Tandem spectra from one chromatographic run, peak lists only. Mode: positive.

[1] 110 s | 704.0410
M/Z,Rel. Int.
602.019,77
644.012,999
645.017,112

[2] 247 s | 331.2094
M/Z,Rel. Int.
269.927,23
290.894,24
329.197,125
331.210,999

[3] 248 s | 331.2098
M/Z,Rel. Int.
260.917,31
269.923,34
299.906,33
329.196,185
331.210,999

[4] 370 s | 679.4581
M/Z,Rel. Int.
679.328,23
679.461,999

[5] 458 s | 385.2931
M/Z,Rel. Int.
384.332,49
385.293,999

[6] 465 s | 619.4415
M/Z,Rel. Int.
274.932,36
289.946,52
331.955,106
333.953,35
351.964,65
353.962,39
373.965,55
391.975,42
393.970,182
395.970,40
413.979,126
415.972,145
433.989,33
455.985,185
457.986,53
475.992,220
477.989,357
539.945,45
540.005,999
541.005,88
558.017,362
619.438,698

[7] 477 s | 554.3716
M/Z,Rel. Int.
117.091,62
551.629,86
554.372,999

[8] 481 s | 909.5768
M/Z,Rel. Int.
906.633,32
909.578,999

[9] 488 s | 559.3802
M/Z,Rel. Int.
158.965,33
240.921,56
309.282,48
515.327,36
559.384,999

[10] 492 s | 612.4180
M/Z,Rel. Int.
117.091,40
175.136,22
291.218,17
313.201,15
389.256,15
612.418,999

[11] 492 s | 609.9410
M/Z,Rel. Int.
117.091,999
175.133,866
176.138,455
233.177,500
309.278,522

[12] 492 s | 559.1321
M/Z,Rel. Int.
223.064,288
224.067,159
225.047,162
225.061,169
226.046,117
227.044,132
281.052,47
283.052,70
285.012,118
286.008,83
287.012,175
299.061,128
300.061,127
301.062,334
302.061,85
355.076,101
356.073,126
357.071,333
358.069,140
361.025,67
373.100,69
559.134,999

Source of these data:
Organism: Mus musculus
MS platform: maXis
Preparation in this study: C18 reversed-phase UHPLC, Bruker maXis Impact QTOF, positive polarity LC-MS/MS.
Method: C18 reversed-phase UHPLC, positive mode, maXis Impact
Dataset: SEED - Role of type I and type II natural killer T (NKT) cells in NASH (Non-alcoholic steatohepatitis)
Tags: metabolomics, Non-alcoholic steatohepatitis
